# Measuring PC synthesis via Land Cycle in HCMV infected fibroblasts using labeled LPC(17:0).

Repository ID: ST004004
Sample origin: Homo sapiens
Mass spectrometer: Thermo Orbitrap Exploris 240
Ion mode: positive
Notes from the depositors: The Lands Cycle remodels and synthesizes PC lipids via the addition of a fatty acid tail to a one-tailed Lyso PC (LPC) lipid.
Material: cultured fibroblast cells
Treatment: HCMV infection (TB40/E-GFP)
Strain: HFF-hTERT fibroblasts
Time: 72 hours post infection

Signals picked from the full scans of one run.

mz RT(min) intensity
1000.7662 8.39 4.8e5
848.7332 8.39 3.9e5
801.6604 8.39 3.7e5
890.6633 8.39 3.3e5
807.6091 8.39 2.0e5
603.4890 8.39 1.9e5
818.6867 8.39 1.9e5
706.6453 8.39 1.9e5
640.5510 8.39 1.7e5
771.6535 8.39 1.6e5
777.6454 8.39 1.4e5
842.7418 8.39 1.3e5
782.6839 8.39 1.2e5
759.6101 8.39 1.2e5
576.5717 8.40 3.7e5
788.5468 8.40 1.0e5
594.5821 8.41 3.1e5
858.6805 8.41 2.7e5
837.7026 8.41 2.2e5
1022.7473 8.41 2.0e5
806.6044 8.42 3.2e5
881.7628 8.42 1.7e5
830.7082 8.42 1.5e5
766.5745 8.42 1.2e5
535.3968 8.42 1.1e5
800.6165 8.43 9.9e5
790.6876 8.43 6.9e5
684.5904 8.43 6.7e5
812.6984 8.43 4.4e5
742.6483 8.43 1.2e5
821.6712 8.44 6.5e5
861.6803 8.44 2.0e5
467.3730 8.45 1.7e5
670.6339 8.46 8.2e5
313.2737 8.46 6.5e5
620.5978 8.46 6.2e5
811.6645 8.46 2.6e5
813.5456 8.46 1.6e5
602.5874 8.47 5.6e5
822.5993 8.47 3.6e5
1216.0311 8.47 2.0e5
721.7189 8.47 1.2e5
848.6523 8.49 1.8e5
628.5868 8.49 1.3e5
905.6675 8.49 1.1e5
551.5511 8.50 5.0e5
652.6719 8.50 2.5e5
688.6459 8.50 1.2e5
855.6665 8.52 2.0e5
818.1886 8.52 1.2e5
1160.3416 8.53 7.9e5
804.5882 8.53 4.6e5
826.5709 8.53 1.4e5
841.7339 8.53 1.2e5
832.7017 8.53 1.1e5
906.7754 8.54 4.2e5
866.7420 8.54 3.4e5
875.7528 8.54 3.1e5
869.7629 8.54 2.1e5
854.6620 8.54 2.0e5
885.7584 8.54 1.3e5
564.4654 8.54 1.1e5
818.7111 8.54 1.1e5
858.6844 8.54 1.1e5
648.6282 8.54 1.0e5
927.7482 8.54 1.0e5
864.6456 8.55 2.3e5
1244.0614 8.55 2.2e5
743.6227 8.55 1.7e5
860.7340 8.55 1.3e5
856.6707 8.55 1.1e5
1242.0447 8.56 2.2e5
589.4860 8.57 2.0e5
547.4389 8.57 1.7e5
605.5978 8.57 1.3e5
638.6075 8.57 1.3e5
732.4998 8.57 1.2e5
595.5293 8.57 1.1e5
339.2894 8.58 5.2e5
1368.3829 8.58 4.0e5
1164.8332 8.58 2.0e5
836.7333 8.58 2.0e5
849.6844 8.58 1.9e5
863.7162 8.58 1.7e5
950.8007 8.58 1.4e5
1186.8169 8.58 1.3e5
747.7341 8.59 5.0e5
851.6376 8.59 3.3e5
850.6319 8.59 2.5e5
654.6025 8.59 2.3e5
699.6506 8.59 2.2e5
834.7179 8.59 1.9e5
808.6198 8.59 1.9e5
682.6345 8.59 1.9e5
856.7592 8.59 1.7e5
520.3632 8.59 1.4e5
708.6500 8.59 1.3e5
565.5665 8.59 1.1e5
1293.1269 8.59 1.1e5
1245.0638 8.59 1.0e5
